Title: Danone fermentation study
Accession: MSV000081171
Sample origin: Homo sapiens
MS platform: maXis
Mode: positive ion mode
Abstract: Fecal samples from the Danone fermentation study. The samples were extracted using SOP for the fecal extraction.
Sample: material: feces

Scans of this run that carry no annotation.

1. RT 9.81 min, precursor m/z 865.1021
{"peaks": [[87.048, 0.12], [158.964, 0.39], [226.953, 0.69], [362.929, 0.11], [626.840, 0.11], [648.788, 0.11], [783.877, 0.14], [841.581, 0.12], [841.919, 0.29], [842.262, 0.17], [860.916, 0.22], [861.260, 0.36], [863.578, 0.34], [865.097, 1.00]]}

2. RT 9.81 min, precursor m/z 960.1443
{"peaks": [[90.975, 0.01], [226.951, 0.05], [936.643, 0.04], [937.144, 0.05], [937.641, 0.04], [938.990, 0.02], [955.675, 0.01], [957.165, 0.10], [957.668, 0.06], [958.009, 0.02], [958.089, 0.02], [958.168, 0.05], [958.336, 0.01], [960.144, 1.00]]}

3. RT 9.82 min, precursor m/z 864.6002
{"peaks": [[216.924, 0.18], [226.951, 0.67], [352.900, 0.12], [783.545, 0.15], [784.873, 0.12], [841.587, 0.12], [841.909, 0.20], [860.579, 0.17], [860.922, 0.59], [861.258, 0.43], [861.585, 0.23], [861.919, 0.17], [862.634, 0.10], [864.596, 1.00]]}

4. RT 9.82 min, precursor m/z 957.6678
{"peaks": [[87.046, 0.28], [158.963, 0.24], [198.128, 0.15], [226.951, 0.93], [430.911, 0.19], [634.880, 0.19], [908.121, 0.29], [936.641, 1.00], [937.146, 0.73], [937.640, 0.37], [938.139, 0.23], [953.629, 0.24], [955.603, 0.25], [957.666, 0.73]]}

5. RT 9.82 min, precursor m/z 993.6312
{"peaks": [[158.966, 0.32], [226.950, 0.61], [937.638, 0.21], [959.640, 1.00], [960.152, 0.77], [960.651, 0.82], [961.170, 0.55], [961.657, 0.33], [962.180, 0.18], [989.167, 0.21], [989.672, 0.38], [990.178, 0.20], [990.694, 0.35], [991.205, 0.16]]}

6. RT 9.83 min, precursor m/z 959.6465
{"peaks": [[90.978, 0.02], [158.965, 0.02], [226.952, 0.04], [362.927, 0.02], [430.917, 0.01], [936.641, 0.07], [937.145, 0.04], [937.641, 0.03], [938.131, 0.01], [956.648, 0.02], [957.163, 0.09], [957.677, 0.09], [958.004, 0.01], [959.645, 1.00]]}

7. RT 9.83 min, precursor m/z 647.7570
{"peaks": [[87.047, 0.14], [226.949, 0.05], [247.829, 0.05], [273.189, 0.04], [331.249, 0.04], [337.107, 0.62], [338.110, 0.06], [505.346, 0.04], [531.310, 0.03], [573.528, 0.03], [632.431, 0.05], [640.424, 0.04], [642.907, 0.03], [647.761, 1.00]]}

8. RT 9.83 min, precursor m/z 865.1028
{"peaks": [[158.968, 0.07], [226.952, 0.26], [783.884, 0.06], [841.586, 0.12], [841.936, 0.10], [842.253, 0.10], [842.930, 0.08], [860.922, 0.18], [861.251, 0.19], [861.593, 0.10], [861.926, 0.07], [862.610, 0.07], [863.563, 0.18], [865.103, 1.00]]}

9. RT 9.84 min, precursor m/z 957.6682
{"peaks": [[87.045, 0.33], [216.922, 0.17], [226.952, 0.54], [362.926, 0.15], [487.331, 0.15], [881.587, 0.15], [908.105, 0.16], [936.647, 1.00], [937.089, 0.22], [937.146, 0.33], [937.648, 0.59], [938.155, 0.19], [955.655, 0.21], [957.669, 0.64]]}

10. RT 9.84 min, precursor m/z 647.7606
{"peaks": [[81.030, 0.02], [87.043, 0.04], [99.080, 0.02], [186.123, 0.02], [226.951, 0.06], [244.170, 0.02], [337.106, 0.16], [338.106, 0.02], [409.272, 0.02], [632.081, 0.02], [632.431, 0.05], [632.770, 0.03], [645.769, 0.03], [647.763, 1.00]]}

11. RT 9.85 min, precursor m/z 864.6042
{"peaks": [[158.965, 0.12], [226.952, 0.56], [362.923, 0.06], [842.235, 0.08], [842.931, 0.07], [860.268, 0.13], [860.590, 0.22], [860.911, 0.24], [861.258, 0.19], [861.580, 0.15], [861.937, 0.08], [862.560, 0.06], [862.632, 0.07], [864.599, 1.00]]}

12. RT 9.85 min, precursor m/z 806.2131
{"peaks": [[158.964, 0.14], [226.951, 0.25], [362.928, 0.13], [430.911, 0.15], [498.909, 0.13], [783.541, 0.60], [783.883, 1.00], [784.215, 0.65], [784.545, 0.34], [784.884, 0.17], [802.211, 0.09], [802.550, 0.23], [802.887, 0.22], [803.228, 0.13]]}

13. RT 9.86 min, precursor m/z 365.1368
{"peaks": [[90.978, 0.14], [91.977, 0.01], [158.963, 0.18], [177.021, 0.01], [224.977, 0.01], [226.951, 0.15], [227.947, 0.01], [243.102, 0.01], [349.332, 0.01], [363.247, 0.02], [365.137, 1.00]]}

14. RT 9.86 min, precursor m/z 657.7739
{"peaks": [[150.931, 0.20], [159.136, 0.20], [184.885, 0.22], [200.954, 0.26], [216.921, 0.37], [226.956, 0.63], [247.001, 0.20], [395.931, 0.22], [420.884, 0.23], [422.954, 0.21], [467.321, 0.27], [510.846, 0.22], [655.944, 0.32], [657.776, 1.00]]}

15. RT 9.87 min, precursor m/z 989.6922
{"peaks": [[158.963, 0.17], [226.955, 0.65], [337.100, 0.16], [354.888, 0.14], [362.927, 0.13], [583.870, 0.13], [717.834, 0.13], [902.602, 0.13], [937.152, 0.17], [959.641, 0.64], [960.145, 0.41], [960.647, 0.60], [961.157, 0.34], [989.683, 1.00]]}

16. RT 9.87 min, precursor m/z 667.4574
{"peaks": [[90.976, 0.07], [158.965, 0.17], [226.952, 0.64], [362.930, 0.29], [430.914, 0.17], [460.921, 0.04], [496.337, 0.04], [647.431, 0.04], [647.755, 0.05], [648.101, 0.17], [648.451, 0.12], [665.485, 0.05], [665.943, 0.12], [667.456, 1.00]]}

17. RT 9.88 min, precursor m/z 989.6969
{"peaks": [[90.977, 0.15], [158.970, 0.20], [226.952, 0.50], [362.928, 0.14], [783.880, 0.12], [959.648, 0.44], [960.145, 0.77], [960.655, 0.41], [961.146, 0.25], [961.681, 0.21], [965.666, 0.12], [966.183, 0.12], [986.697, 0.12], [989.698, 1.00]]}

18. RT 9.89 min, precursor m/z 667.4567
{"peaks": [[81.032, 0.03], [158.964, 0.07], [226.952, 0.32], [362.926, 0.15], [430.916, 0.17], [498.903, 0.03], [647.406, 0.04], [648.121, 0.07], [648.446, 0.05], [648.782, 0.05], [649.107, 0.03], [664.473, 0.06], [665.952, 0.05], [667.459, 1.00]]}

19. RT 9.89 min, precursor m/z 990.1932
{"peaks": [[158.962, 0.18], [226.953, 0.32], [362.919, 0.10], [583.891, 0.10], [879.105, 0.07], [959.644, 0.23], [960.087, 0.06], [960.151, 0.30], [960.647, 0.20], [961.161, 0.09], [961.645, 0.06], [965.672, 0.08], [988.681, 0.26], [990.191, 1.00]]}

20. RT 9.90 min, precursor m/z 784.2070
{"peaks": [[101.095, 0.02], [226.952, 0.02], [438.291, 0.01], [447.295, 0.02], [496.834, 0.01], [505.349, 0.01], [524.353, 0.01], [525.851, 0.01], [679.460, 0.01], [781.530, 0.01], [781.891, 0.05], [782.222, 0.05], [782.556, 0.03], [784.211, 1.00]]}

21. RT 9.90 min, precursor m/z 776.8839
{"peaks": [[99.081, 0.63], [226.954, 1.00], [247.830, 0.74], [351.222, 0.63], [409.268, 0.54], [438.287, 0.66], [447.293, 0.60], [467.310, 0.84], [496.338, 0.65], [496.828, 0.62], [525.363, 0.61], [621.420, 0.72], [690.478, 0.62], [737.503, 0.66]]}

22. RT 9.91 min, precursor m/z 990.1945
{"peaks": [[158.967, 0.05], [216.926, 0.08], [226.950, 0.23], [362.929, 0.05], [430.916, 0.10], [911.133, 0.06], [959.644, 0.14], [960.148, 0.19], [960.637, 0.06], [960.727, 0.06], [987.198, 0.06], [987.710, 0.07], [988.675, 0.37], [990.188, 1.00]]}

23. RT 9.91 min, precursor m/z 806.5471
{"peaks": [[158.965, 0.14], [226.951, 0.38], [362.932, 0.11], [430.911, 0.14], [783.541, 0.91], [783.880, 1.00], [784.210, 0.61], [784.546, 0.38], [784.885, 0.18], [802.544, 0.21], [802.874, 0.41], [803.215, 0.21], [803.590, 0.11], [803.870, 0.10]]}

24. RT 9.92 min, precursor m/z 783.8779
{"peaks": [[117.090, 0.01], [226.953, 0.01], [305.874, 0.01], [363.913, 0.01], [364.250, 0.01], [496.333, 0.01], [619.405, 0.01], [679.466, 0.01], [735.490, 0.01], [737.504, 0.01], [780.533, 0.01], [781.891, 0.02], [782.228, 0.05], [783.876, 1.00]]}

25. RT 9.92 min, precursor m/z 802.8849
{"peaks": [[90.980, 0.08], [158.963, 0.17], [226.952, 0.46], [362.929, 0.18], [420.881, 0.05], [430.908, 0.12], [498.902, 0.10], [783.544, 0.62], [783.882, 1.00], [784.209, 0.64], [784.547, 0.31], [784.885, 0.16], [801.229, 0.09], [802.879, 0.34]]}

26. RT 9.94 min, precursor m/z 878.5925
{"peaks": [[138.959, 0.09], [158.963, 0.12], [226.949, 0.22], [252.877, 0.09], [336.927, 0.10], [540.901, 0.09], [843.572, 0.21], [845.088, 0.15], [855.047, 0.10], [855.600, 0.22], [874.552, 0.10], [876.119, 0.20], [876.639, 0.12], [878.596, 1.00]]}

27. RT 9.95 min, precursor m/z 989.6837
{"peaks": [[90.976, 0.04], [158.963, 0.06], [216.925, 0.04], [226.948, 0.18], [276.935, 0.03], [949.657, 0.04], [959.639, 0.04], [960.148, 0.04], [961.160, 0.03], [966.159, 0.05], [986.194, 0.04], [986.677, 0.05], [987.208, 0.05], [989.679, 1.00]]}

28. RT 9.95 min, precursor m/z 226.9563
{"peaks": [[90.976, 1.00], [158.964, 0.37]]}

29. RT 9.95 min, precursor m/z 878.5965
{"peaks": [[157.121, 0.06], [226.951, 0.31], [404.916, 0.07], [748.808, 0.08], [784.204, 0.07], [844.062, 0.08], [845.070, 0.08], [855.626, 0.09], [856.083, 0.09], [875.098, 0.09], [875.602, 0.10], [876.131, 0.08], [876.225, 0.06], [878.600, 1.00]]}

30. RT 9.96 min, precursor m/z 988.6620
{"peaks": [[158.962, 0.07], [216.916, 0.05], [226.952, 0.28], [362.923, 0.13], [566.892, 0.06], [959.650, 0.06], [960.132, 0.08], [965.672, 0.08], [966.168, 0.08], [967.157, 0.10], [985.651, 0.07], [986.195, 0.10], [986.680, 0.15], [988.667, 1.00]]}

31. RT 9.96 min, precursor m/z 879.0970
{"peaks": [[158.963, 0.14], [200.952, 0.11], [217.109, 0.07], [226.951, 0.30], [265.965, 0.10], [583.892, 0.06], [843.557, 0.09], [855.602, 0.10], [856.079, 0.07], [858.578, 0.07], [874.599, 0.08], [876.131, 0.07], [876.703, 0.11], [879.099, 1.00]]}

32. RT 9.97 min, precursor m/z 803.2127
{"peaks": [[129.987, 0.08], [158.964, 0.29], [226.950, 0.52], [362.928, 0.09], [430.916, 0.29], [432.921, 0.07], [498.901, 0.11], [783.545, 0.85], [783.872, 1.00], [784.208, 0.69], [784.544, 0.31], [784.876, 0.12], [800.475, 0.06], [803.219, 0.57]]}

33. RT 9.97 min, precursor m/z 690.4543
{"peaks": [[157.123, 0.10], [226.952, 0.33], [362.930, 0.11], [370.849, 0.10], [666.762, 0.14], [667.085, 0.15], [667.115, 0.24], [667.459, 1.00], [667.781, 0.35], [668.120, 0.55], [668.454, 0.17], [686.448, 0.10], [686.802, 0.11], [687.453, 0.20]]}

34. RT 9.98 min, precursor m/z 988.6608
{"peaks": [[87.043, 0.02], [90.976, 0.02], [158.965, 0.03], [226.950, 0.13], [362.930, 0.03], [515.889, 0.02], [959.637, 0.03], [965.665, 0.07], [966.162, 0.06], [966.662, 0.03], [967.170, 0.04], [986.193, 0.08], [986.686, 0.09], [988.661, 1.00]]}

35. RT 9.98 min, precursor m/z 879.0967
{"peaks": [[226.951, 0.42], [362.917, 0.08], [430.911, 0.10], [566.886, 0.09], [749.514, 0.08], [844.045, 0.12], [855.585, 0.08], [856.092, 0.17], [856.596, 0.20], [857.592, 0.08], [876.504, 0.07], [876.615, 0.10], [876.713, 0.12], [879.096, 1.00]]}

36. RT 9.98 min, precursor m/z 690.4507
{"peaks": [[158.967, 0.18], [216.921, 0.12], [226.949, 0.22], [362.926, 0.13], [661.339, 0.13], [666.779, 0.23], [667.111, 0.38], [667.453, 0.90], [667.789, 1.00], [668.129, 0.64], [668.464, 0.46], [668.790, 0.25], [686.783, 0.14], [687.609, 0.14]]}

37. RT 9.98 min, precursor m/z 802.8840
{"peaks": [[158.962, 0.21], [226.952, 0.60], [362.921, 0.10], [430.913, 0.17], [498.899, 0.17], [566.886, 0.12], [783.542, 0.96], [783.876, 1.00], [784.207, 0.90], [784.535, 0.25], [799.543, 0.09], [801.035, 0.11], [801.243, 0.11], [802.881, 0.79]]}

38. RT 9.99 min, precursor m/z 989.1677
{"peaks": [[87.042, 0.03], [158.964, 0.02], [226.952, 0.11], [362.924, 0.05], [447.911, 0.02], [959.638, 0.03], [965.670, 0.05], [966.164, 0.04], [967.157, 0.03], [986.184, 0.11], [986.693, 0.08], [987.193, 0.08], [987.617, 0.02], [989.167, 1.00]]}

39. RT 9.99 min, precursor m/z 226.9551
{"peaks": [[90.976, 1.00], [158.963, 0.24]]}

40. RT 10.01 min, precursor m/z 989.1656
{"peaks": [[158.967, 0.03], [226.951, 0.08], [362.924, 0.03], [855.816, 0.01], [937.148, 0.02], [959.664, 0.02], [965.661, 0.04], [966.153, 0.07], [966.676, 0.03], [967.160, 0.02], [986.182, 0.08], [986.683, 0.06], [987.192, 0.05], [989.164, 1.00]]}

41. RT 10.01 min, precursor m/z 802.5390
{"peaks": [[158.964, 0.26], [226.948, 0.61], [362.925, 0.20], [430.915, 0.19], [498.897, 0.16], [783.469, 0.09], [783.539, 0.62], [783.875, 0.80], [784.212, 0.56], [784.547, 0.29], [784.875, 0.08], [800.026, 0.09], [800.884, 0.17], [802.541, 1.00]]}

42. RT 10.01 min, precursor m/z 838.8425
{"peaks": [[158.964, 0.22], [226.951, 1.00], [294.943, 0.13], [362.927, 0.18], [430.911, 0.30], [498.896, 0.11], [566.902, 0.09], [634.877, 0.09], [668.121, 0.08], [702.870, 0.11], [783.547, 0.19], [783.873, 0.14], [784.214, 0.24], [784.540, 0.09]]}

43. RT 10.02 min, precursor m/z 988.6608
{"peaks": [[87.044, 0.05], [226.951, 0.09], [783.885, 0.02], [937.137, 0.02], [943.171, 0.03], [960.152, 0.02], [965.648, 0.09], [966.155, 0.08], [966.668, 0.07], [967.152, 0.02], [986.189, 0.05], [986.678, 0.10], [986.738, 0.02], [988.661, 1.00]]}

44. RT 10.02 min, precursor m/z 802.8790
{"peaks": [[158.963, 0.14], [226.951, 0.57], [294.932, 0.07], [498.904, 0.07], [783.374, 0.08], [783.540, 0.61], [783.868, 0.57], [784.214, 0.44], [784.543, 0.26], [787.527, 0.07], [792.238, 0.08], [800.546, 0.07], [801.227, 0.07], [802.885, 1.00]]}

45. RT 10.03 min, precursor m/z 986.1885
{"peaks": [[87.045, 0.21], [158.968, 0.15], [226.951, 0.79], [305.169, 0.16], [498.905, 0.24], [937.134, 0.20], [937.618, 0.24], [942.640, 0.17], [943.691, 0.16], [965.661, 1.00], [966.161, 0.87], [966.664, 0.59], [983.541, 0.17], [986.179, 0.46]]}

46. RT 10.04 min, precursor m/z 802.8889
{"peaks": [[158.964, 0.12], [226.952, 0.74], [362.926, 0.08], [430.911, 0.21], [498.901, 0.12], [783.539, 0.60], [783.871, 0.67], [784.214, 0.46], [784.539, 0.22], [784.889, 0.17], [800.556, 0.15], [800.881, 0.08], [801.219, 0.10], [802.885, 1.00]]}

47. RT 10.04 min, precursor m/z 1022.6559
{"peaks": [[158.964, 0.16], [216.921, 0.17], [226.952, 0.48], [335.194, 0.13], [988.665, 0.79], [989.168, 1.00], [989.677, 0.73], [990.185, 0.47], [990.674, 0.15], [990.718, 0.19], [991.192, 0.41], [1018.200, 0.20], [1018.680, 0.21], [1019.198, 0.29]]}

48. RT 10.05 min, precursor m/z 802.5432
{"peaks": [[158.968, 0.08], [226.948, 0.66], [362.929, 0.10], [430.913, 0.28], [498.902, 0.12], [566.898, 0.10], [783.544, 0.44], [783.878, 0.82], [784.207, 0.51], [784.541, 0.21], [800.482, 0.08], [800.534, 0.11], [800.894, 0.14], [802.542, 1.00]]}

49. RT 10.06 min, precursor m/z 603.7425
{"peaks": [[177.122, 0.24], [226.951, 0.75], [296.989, 0.25], [364.928, 0.27], [365.141, 0.41], [391.263, 0.23], [458.376, 0.30], [567.788, 0.23], [600.588, 0.28], [600.758, 0.37], [601.393, 0.34], [601.438, 0.23], [601.555, 0.25], [603.741, 1.00]]}

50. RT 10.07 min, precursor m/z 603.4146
{"peaks": [[129.992, 0.11], [226.954, 0.44], [228.961, 0.09], [333.946, 0.11], [362.930, 0.09], [365.124, 0.08], [430.918, 0.08], [456.828, 0.08], [584.403, 0.08], [599.897, 0.08], [600.465, 0.13], [601.142, 0.08], [601.521, 0.08], [603.411, 1.00]]}

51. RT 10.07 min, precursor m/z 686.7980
{"peaks": [[90.977, 0.16], [158.964, 0.20], [226.953, 0.52], [315.210, 0.17], [371.041, 0.16], [666.781, 0.19], [667.112, 0.27], [667.461, 1.00], [667.791, 0.60], [668.120, 0.17], [668.462, 0.23], [668.786, 0.18], [683.965, 0.26], [686.799, 1.00]]}

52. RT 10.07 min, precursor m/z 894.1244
{"peaks": [[87.047, 0.08], [90.974, 0.09], [158.964, 0.15], [216.920, 0.16], [226.952, 0.48], [336.938, 0.07], [350.014, 0.08], [352.889, 0.17], [362.928, 0.15], [556.843, 0.09], [855.760, 0.08], [890.267, 0.10], [891.743, 0.08], [894.122, 1.00]]}

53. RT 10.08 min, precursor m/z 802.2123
{"peaks": [[117.092, 0.07], [158.964, 0.19], [226.951, 0.84], [362.926, 0.23], [430.918, 0.18], [498.905, 0.21], [566.880, 0.09], [749.889, 0.07], [783.538, 0.60], [783.882, 0.32], [784.002, 0.07], [784.215, 0.48], [800.539, 0.22], [802.206, 1.00]]}

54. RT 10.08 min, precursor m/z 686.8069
{"peaks": [[166.125, 0.19], [226.958, 0.25], [666.781, 0.26], [667.124, 0.26], [667.450, 0.42], [667.791, 0.63], [668.123, 0.67], [668.807, 0.16], [670.857, 0.17], [683.461, 0.14], [684.264, 0.13], [685.048, 0.18], [685.142, 0.15], [686.803, 1.00]]}

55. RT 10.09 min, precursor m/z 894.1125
{"peaks": [[216.921, 0.20], [226.952, 0.43], [298.972, 0.09], [337.106, 0.08], [362.925, 0.09], [556.859, 0.09], [576.097, 0.08], [668.151, 0.09], [772.504, 0.08], [841.586, 0.09], [842.245, 0.10], [850.164, 0.08], [891.558, 0.08], [894.118, 1.00]]}

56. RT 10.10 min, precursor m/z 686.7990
{"peaks": [[90.979, 0.08], [158.964, 0.14], [186.126, 0.08], [226.948, 0.12], [294.941, 0.09], [362.930, 0.07], [409.754, 0.08], [667.108, 0.14], [667.439, 0.15], [667.792, 0.11], [668.107, 0.22], [684.471, 0.15], [684.672, 0.08], [686.805, 1.00]]}

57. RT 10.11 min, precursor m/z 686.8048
{"peaks": [[99.118, 0.06], [216.923, 0.07], [226.950, 0.10], [352.891, 0.06], [379.895, 0.07], [513.335, 0.06], [666.215, 0.08], [666.783, 0.11], [667.127, 0.07], [667.471, 0.17], [667.790, 0.12], [683.474, 0.08], [683.539, 0.06], [686.795, 1.00]]}

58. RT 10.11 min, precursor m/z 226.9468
{"peaks": [[90.977, 1.00], [158.962, 0.30]]}

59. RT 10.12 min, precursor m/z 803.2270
{"peaks": [[158.966, 0.04], [226.951, 0.24], [362.929, 0.09], [430.915, 0.19], [498.900, 0.07], [566.893, 0.05], [783.549, 0.29], [783.874, 0.17], [784.219, 0.15], [784.547, 0.05], [800.900, 0.11], [801.232, 0.09], [801.588, 0.05], [803.227, 1.00]]}

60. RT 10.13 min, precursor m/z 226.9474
{"peaks": [[90.977, 1.00], [158.964, 0.52]]}

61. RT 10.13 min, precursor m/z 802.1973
{"peaks": [[158.966, 0.16], [216.922, 0.07], [226.954, 1.00], [362.935, 0.21], [430.915, 0.25], [467.317, 0.10], [498.906, 0.25], [566.900, 0.22], [783.553, 0.21], [783.875, 0.65], [784.216, 0.20], [784.543, 0.07], [786.878, 0.06], [800.556, 0.12]]}

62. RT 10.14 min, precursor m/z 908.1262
{"peaks": [[158.965, 0.23], [226.953, 1.00], [227.953, 0.07], [362.934, 0.12], [430.919, 0.21], [498.900, 0.11], [566.898, 0.11], [634.881, 0.19], [770.856, 0.09], [872.588, 0.07], [873.577, 0.07], [884.597, 0.08], [903.614, 0.07], [908.125, 0.55]]}

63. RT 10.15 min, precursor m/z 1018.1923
{"peaks": [[158.962, 0.11], [226.950, 0.21], [294.946, 0.06], [362.928, 0.14], [422.992, 0.07], [430.914, 0.06], [741.882, 0.08], [746.899, 0.08], [988.673, 0.12], [989.161, 0.06], [990.176, 0.10], [994.689, 0.08], [995.143, 0.06], [1018.190, 1.00]]}

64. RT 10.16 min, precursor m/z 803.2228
{"peaks": [[158.966, 0.08], [226.951, 0.29], [362.925, 0.05], [430.911, 0.08], [498.904, 0.07], [783.539, 0.12], [783.873, 0.23], [784.219, 0.12], [784.539, 0.04], [799.558, 0.04], [800.893, 0.03], [801.223, 0.07], [801.574, 0.07], [803.222, 1.00]]}

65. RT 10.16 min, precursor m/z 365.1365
{"peaks": [[90.977, 0.17], [158.965, 0.15], [226.952, 0.22], [227.960, 0.01], [363.250, 0.02], [365.137, 1.00]]}

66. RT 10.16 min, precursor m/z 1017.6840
{"peaks": [[158.961, 0.05], [226.952, 0.34], [265.963, 0.05], [362.930, 0.07], [365.129, 0.05], [379.912, 0.05], [430.918, 0.06], [702.868, 0.05], [931.150, 0.06], [994.698, 0.05], [995.205, 0.06], [1015.207, 0.06], [1015.709, 0.16], [1017.685, 1.00]]}

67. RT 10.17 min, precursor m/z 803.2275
{"peaks": [[87.045, 0.05], [158.966, 0.05], [226.953, 0.27], [362.923, 0.08], [430.918, 0.07], [498.896, 0.05], [783.540, 0.10], [783.881, 0.12], [784.216, 0.07], [784.558, 0.04], [800.564, 0.07], [801.251, 0.07], [801.564, 0.04], [803.225, 1.00]]}

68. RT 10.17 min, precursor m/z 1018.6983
{"peaks": [[158.968, 0.10], [226.950, 0.30], [227.124, 0.06], [430.909, 0.05], [488.886, 0.05], [498.897, 0.07], [994.688, 0.11], [995.181, 0.11], [995.704, 0.07], [1015.200, 0.07], [1015.376, 0.05], [1015.740, 0.07], [1016.210, 0.05], [1018.702, 1.00]]}

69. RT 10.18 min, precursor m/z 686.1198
{"peaks": [[81.031, 0.07], [158.962, 0.04], [186.120, 0.03], [226.952, 0.10], [243.938, 0.03], [305.877, 0.03], [379.918, 0.05], [409.776, 0.03], [667.790, 0.04], [671.127, 0.05], [681.969, 0.05], [683.456, 0.09], [684.466, 0.10], [686.123, 1.00]]}

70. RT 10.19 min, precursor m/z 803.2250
{"peaks": [[158.962, 0.05], [226.952, 0.32], [362.929, 0.06], [430.911, 0.05], [498.908, 0.06], [783.539, 0.05], [783.879, 0.08], [784.212, 0.05], [799.553, 0.03], [800.571, 0.05], [801.050, 0.03], [801.228, 0.06], [801.545, 0.04], [803.223, 1.00]]}

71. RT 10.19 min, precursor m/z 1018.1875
{"peaks": [[87.045, 0.06], [134.999, 0.03], [158.963, 0.03], [216.930, 0.03], [226.952, 0.21], [362.926, 0.05], [430.916, 0.05], [989.164, 0.04], [994.699, 0.05], [995.165, 0.07], [995.676, 0.06], [1015.704, 0.04], [1016.201, 0.05], [1018.186, 1.00]]}

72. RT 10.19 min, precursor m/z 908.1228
{"peaks": [[158.965, 0.28], [226.951, 1.00], [294.939, 0.13], [362.929, 0.36], [430.910, 0.15], [498.899, 0.21], [566.894, 0.21], [634.876, 0.19], [702.862, 0.12], [770.829, 0.11], [872.579, 0.15], [873.086, 0.09], [905.626, 0.13], [908.118, 0.99]]}

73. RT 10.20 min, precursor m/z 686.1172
{"peaks": [[99.082, 0.02], [226.950, 0.06], [233.173, 0.03], [243.936, 0.02], [244.166, 0.03], [329.185, 0.02], [362.924, 0.02], [666.773, 0.04], [667.109, 0.02], [667.445, 0.03], [667.802, 0.03], [670.773, 0.03], [684.464, 0.05], [686.123, 1.00]]}

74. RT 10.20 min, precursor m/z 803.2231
{"peaks": [[158.963, 0.11], [226.952, 0.27], [362.923, 0.07], [430.912, 0.06], [498.899, 0.09], [783.519, 0.06], [783.888, 0.06], [784.209, 0.05], [784.541, 0.03], [800.558, 0.02], [800.887, 0.02], [801.211, 0.04], [801.574, 0.08], [803.221, 1.00]]}

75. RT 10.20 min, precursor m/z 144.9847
{"peaks": [[121.966, 1.00], [131.962, 0.10], [144.982, 0.23]]}

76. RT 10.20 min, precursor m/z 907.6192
{"peaks": [[90.980, 0.07], [158.966, 0.30], [226.951, 0.65], [362.924, 0.33], [430.915, 0.17], [498.902, 0.09], [566.895, 0.10], [634.869, 0.16], [702.872, 0.15], [803.260, 0.06], [884.603, 0.09], [905.596, 0.09], [905.628, 0.09], [907.622, 1.00]]}

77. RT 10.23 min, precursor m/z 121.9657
{"peaks": [[80.942, 0.05], [121.965, 1.00]]}

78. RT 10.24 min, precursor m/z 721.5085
{"peaks": [[226.953, 0.09], [447.904, 0.06], [685.437, 1.00], [686.439, 0.12], [721.514, 0.13]]}

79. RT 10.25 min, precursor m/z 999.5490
{"peaks": [[226.953, 0.05], [337.104, 1.00], [338.108, 0.19], [685.434, 0.18], [686.442, 0.08]]}

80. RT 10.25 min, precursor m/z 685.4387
{"peaks": [[684.466, 0.01], [685.439, 1.00]]}

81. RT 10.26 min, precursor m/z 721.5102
{"peaks": [[663.454, 0.07], [685.438, 1.00], [686.443, 0.13], [721.513, 0.11]]}

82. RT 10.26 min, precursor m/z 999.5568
{"peaks": [[337.105, 1.00], [338.109, 0.23], [685.440, 0.21], [686.442, 0.08]]}

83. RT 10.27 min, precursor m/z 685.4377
{"peaks": [[685.438, 1.00]]}

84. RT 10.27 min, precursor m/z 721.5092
{"peaks": [[226.952, 0.05], [495.271, 0.05], [663.453, 0.05], [685.437, 1.00], [686.442, 0.10], [721.509, 0.15]]}

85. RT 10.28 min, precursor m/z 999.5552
{"peaks": [[337.105, 1.00], [338.108, 0.20], [685.436, 0.20], [686.441, 0.07]]}

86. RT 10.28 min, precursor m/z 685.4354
{"peaks": [[685.436, 1.00]]}

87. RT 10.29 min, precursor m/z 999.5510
{"peaks": [[226.951, 0.06], [337.104, 1.00], [338.108, 0.18], [685.437, 0.18], [686.442, 0.07]]}

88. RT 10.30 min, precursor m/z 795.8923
{"peaks": [[99.080, 0.14], [101.102, 0.11], [136.113, 1.00], [158.965, 0.11], [226.953, 0.27], [409.769, 0.11], [438.289, 0.17], [438.780, 0.15], [467.303, 0.18], [525.355, 0.14], [554.374, 0.21], [758.022, 0.13], [793.034, 0.12], [793.495, 0.66]]}

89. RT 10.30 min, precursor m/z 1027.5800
{"peaks": [[226.951, 0.22], [365.136, 1.00], [366.138, 0.25], [430.914, 0.04], [685.438, 0.10], [1025.646, 0.08]]}

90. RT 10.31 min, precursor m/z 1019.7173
{"peaks": [[226.953, 0.30], [355.284, 0.07], [430.910, 0.06], [989.166, 0.07], [994.686, 0.11], [995.204, 0.06], [1015.710, 0.06], [1016.223, 0.06], [1016.752, 0.04], [1017.226, 0.06], [1017.573, 0.07], [1017.683, 0.90], [1018.182, 1.00], [1019.706, 0.69]]}

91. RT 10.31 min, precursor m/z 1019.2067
{"peaks": [[158.964, 0.04], [226.951, 0.14], [355.283, 0.04], [362.931, 0.04], [989.156, 0.04], [1015.195, 0.04], [1015.705, 0.04], [1016.226, 0.05], [1016.396, 0.03], [1017.574, 0.03], [1017.683, 0.70], [1019.208, 1.00]]}
